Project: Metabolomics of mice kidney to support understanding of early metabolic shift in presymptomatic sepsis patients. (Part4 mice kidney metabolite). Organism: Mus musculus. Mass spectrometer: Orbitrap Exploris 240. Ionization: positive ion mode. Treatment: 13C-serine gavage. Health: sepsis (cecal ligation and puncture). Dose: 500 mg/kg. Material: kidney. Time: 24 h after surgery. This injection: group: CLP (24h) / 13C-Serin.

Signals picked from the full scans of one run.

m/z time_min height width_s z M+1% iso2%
386.719 6.09 5.2e5 3 2 44 -
511.250 6.09 3.9e5 2 - - -
263.103 6.09 3.7e5 3 - - -
605.693 6.09 3.2e5 3 3 107 -
563.666 6.09 2.8e5 3 - - -
407.266 6.09 2.5e5 4 - - -
361.209 6.09 2.4e5 5 - - -
506.267 6.09 1.4e5 3 - - -
449.262 6.09 1.4e5 10 - - -
599.391 6.10 1.3e6 4 1 40 8
350.217 6.10 9.0e5 3 2 32 -
349.697 6.10 4.7e5 3 2 38 -
571.286 6.10 2.5e5 3 - - -
614.341 6.10 2.4e5 3 3 81 -
488.801 6.10 2.2e5 3 - - -
320.164 6.10 1.7e5 3 - - -
332.218 6.11 7.7e5 3 - - -
359.265 6.11 6.3e5 3 - - -
277.118 6.11 4.0e5 3 - - -
316.127 6.11 3.4e5 3 - - -
223.117 6.11 3.3e5 3 - - -
388.255 6.11 3.1e5 3 - - -
213.160 6.11 2.4e5 6 - - -
574.832 6.11 2.4e5 4 - - -
700.691 6.11 1.8e5 3 - - -
705.761 6.11 1.6e5 3 - - -
502.290 6.12 1.2e6 3 2 61 -
676.358 6.12 9.3e5 3 2 67 -
322.176 6.12 3.7e5 3 - - -
261.145 6.12 3.5e5 3 - - -
222.149 6.12 3.4e5 3 - - -
601.331 6.12 3.2e5 3 - - -
457.762 6.12 3.1e5 2 2 40 -
113.096 6.12 3.0e5 5 - - -
158.118 6.12 2.5e5 5 - - -
177.112 6.12 1.5e5 3 - - -
430.302 6.12 1.4e5 7 - - -
223.108 6.14 1.2e6 3 - - -
225.121 6.14 1.0e6 4 1 11 -
393.221 6.14 7.3e5 3 - - -
257.093 6.14 6.1e5 3 - - -
164.074 6.14 5.7e5 3 - - -
670.020 6.14 3.3e5 3 3 94 -
507.309 6.14 3.0e5 3 - - -
313.186 6.14 2.9e5 3 - - -
458.309 6.14 2.9e5 3 1 43 -
285.124 6.14 2.9e5 3 - - -
727.374 6.14 2.6e5 3 - - -
445.636 6.14 2.4e5 7 3 67 -
245.091 6.14 1.6e5 3 - - -
115.075 6.14 1.5e5 5 - - -
474.293 6.15 1.2e6 3 - - -
640.839 6.15 1.2e6 3 2 72 -
314.181 6.15 1.1e6 3 - - -
556.831 6.15 9.7e5 3 2 72 -
297.154 6.15 9.3e5 3 - - -
414.236 6.15 8.1e5 3 3 65 -
276.134 6.15 8.1e5 4 1 17 -
132.102 6.15 7.0e5 4 - - -
401.251 6.15 5.5e5 3 - - -
199.058 6.15 4.7e5 6 - - -
600.857 6.15 4.1e5 3 2 61 -
484.733 6.15 3.9e5 3 2 60 -
656.378 6.15 3.4e5 3 2 55 -
247.129 6.15 2.7e5 3 - - -
433.302 6.15 2.3e5 5 - - -
616.367 6.15 2.1e5 3 - - -
143.118 6.15 1.7e5 4 - - -
227.079 6.16 1.3e6 3 - - -
352.187 6.16 1.3e6 3 - - -
146.060 6.16 9.6e5 3 - - -
417.235 6.16 8.6e5 3 2 44 -
374.169 6.16 7.1e5 3 - - -
302.208 6.16 6.4e5 3 - - -
283.129 6.16 5.5e5 3 - - -
433.243 6.16 5.2e5 2 - - -
508.274 6.16 4.9e5 3 - - -
698.731 6.16 4.7e5 3 3 113 -
677.390 6.16 4.5e5 3 3 118 -
622.331 6.16 4.3e5 3 3 90 -
262.119 6.16 3.8e5 3 - - -
520.316 6.16 3.7e5 3 - - -
305.022 6.16 3.6e5 3 - - -
331.198 6.16 3.4e5 3 - - -
570.312 6.16 3.0e5 7 - - -
336.232 6.16 2.9e5 3 - - -
405.217 6.16 2.8e5 2 - - -
359.228 6.16 2.6e5 3 - - -
282.170 6.16 2.1e5 3 - - -
443.753 6.16 2.0e5 3 - - -
515.330 6.16 1.8e5 3 - - -
690.385 6.16 1.5e5 7 - - -
253.152 6.17 1.4e6 3 1 10 -
387.272 6.17 1.1e6 3 - - -
368.230 6.17 1.1e6 3 - - -
387.297 6.17 8.0e5 3 - - -
644.337 6.17 6.9e5 3 - - -
130.086 6.17 6.2e5 3 - - -
373.245 6.17 5.7e5 5 - - -
554.797 6.17 5.5e5 3 - - -
461.334 6.17 5.4e5 2 1 29 -
487.324 6.17 4.2e5 3 - - -
483.315 6.17 3.9e5 2 - - -
251.137 6.17 3.8e5 5 - - -
328.732 6.17 3.5e5 2 - - -
72.081 6.17 3.5e5 3 - - -
482.309 6.17 3.3e5 3 - - -
241.658 6.17 3.2e5 3 - - -
419.244 6.17 3.1e5 3 - - -
535.796 6.17 2.5e5 3 - - -
563.623 6.17 2.4e5 3 - - -
760.418 6.17 2.3e5 3 - - -
185.165 6.17 2.3e5 3 - - -
381.211 6.17 1.6e5 3 - - -
179.128 6.17 1.5e5 3 - - -
269.147 6.18 1.2e6 3 - - -
312.153 6.18 9.6e5 3 - - -
290.171 6.18 6.8e5 3 - - -
134.081 6.18 3.3e5 5 - - -
415.748 6.18 3.1e5 3 - - -
201.123 6.18 2.8e5 3 - - -
415.303 6.18 1.7e5 8 - - -
117.055 6.19 1.3e6 4 - - -
259.105 6.19 1.2e6 4 - - -
497.233 6.19 1.1e6 3 - - -
475.251 6.19 9.0e5 3 - - -
274.176 6.19 8.7e5 3 - - -
296.158 6.19 6.8e5 3 - - -
192.069 6.19 6.0e5 3 - - -
144.066 6.19 5.3e5 3 - - -
185.128 6.19 5.1e5 5 - - -
209.138 6.19 3.8e5 3 - - -
214.051 6.19 3.5e5 3 - - -
434.257 6.19 2.2e5 3 - - -
150.058 6.19 1.9e5 5 - - -
421.764 6.20 1.2e6 3 2 43 -
289.116 6.20 1.1e6 4 1 13 -
382.227 6.20 9.5e5 3 2 36 -
594.847 6.20 6.6e5 3 2 51 -
393.727 6.20 5.6e5 3 - - -
326.169 6.20 4.8e5 4 - - -
439.267 6.20 4.6e5 3 - - -
410.719 6.20 4.3e5 3 2 60 -
282.143 6.20 3.9e5 2 - - -
294.145 6.20 3.0e5 3 - - -
120.081 6.20 2.5e5 5 - - -
444.318 6.20 2.0e5 3 - - -
454.228 6.20 2.0e5 3 - - -
260.161 6.20 1.9e5 5 - - -
348.177 6.20 1.7e5 3 - - -
820.435 6.20 1.4e5 3 - - -
590.862 6.20 1.4e5 3 - - -
265.122 6.21 1.1e6 2 - - -
593.345 6.21 9.4e5 3 3 98 -
243.134 6.21 9.1e5 3 - - -
569.312 6.21 8.8e5 3 2 71 -
261.144 6.21 5.1e5 3 - - -
371.229 6.21 4.7e5 3 - - -
462.890 6.21 4.6e5 3 3 86 -
693.831 6.21 4.4e5 3 2 78 -
391.237 6.21 3.3e5 2 - - -
735.403 6.21 2.9e5 3 2 92 -
458.297 6.21 2.6e5 3 - - -
583.642 6.21 2.6e5 3 - - -
171.114 6.21 2.4e5 3 - - -
402.235 6.21 2.2e5 3 - - -
693.421 6.21 2.1e5 3 - - -
173.081 6.21 2.0e5 3 - - -
490.604 6.21 1.8e5 3 - - -
291.192 6.21 1.8e5 3 - - -
501.973 6.21 1.7e5 3 - - -
168.099 6.21 1.6e5 3 - - -
424.216 6.21 1.6e5 4 - - -
233.150 6.23 1.1e6 3 - - -
300.700 6.23 1.0e6 3 2 61 -
584.377 6.23 5.4e5 3 - - -
339.164 6.23 4.7e5 3 - - -
292.692 6.23 4.5e5 3 - - -
549.986 6.23 4.3e5 3 3 91 -
135.102 6.23 4.1e5 3 - - -
472.241 6.23 3.9e5 3 1 30 -
472.325 6.23 3.0e5 4 - - -
456.268 6.23 2.7e5 3 2 64 -
328.708 6.23 2.7e5 3 - - -
317.182 6.23 2.6e5 3 - - -
621.766 6.23 2.3e5 3 2 66 -
618.857 6.23 2.3e5 3 2 75 -
374.238 6.23 2.1e5 3 - - -
73.065 6.23 2.1e5 3 - - -
435.272 6.23 1.8e5 5 - - -
394.197 6.23 1.6e5 3 - - -
316.176 6.23 1.5e5 3 - - -
843.811 6.23 1.5e5 3 - - -
647.398 6.24 5.7e5 3 3 99 -
415.261 6.24 4.8e5 3 - - -
520.785 6.24 4.3e5 3 2 61 -
635.368 6.24 3.3e5 3 - - -
308.197 6.24 3.2e5 3 - - -
304.187 6.24 3.1e5 5 - - -
588.323 6.24 2.4e5 2 - - -
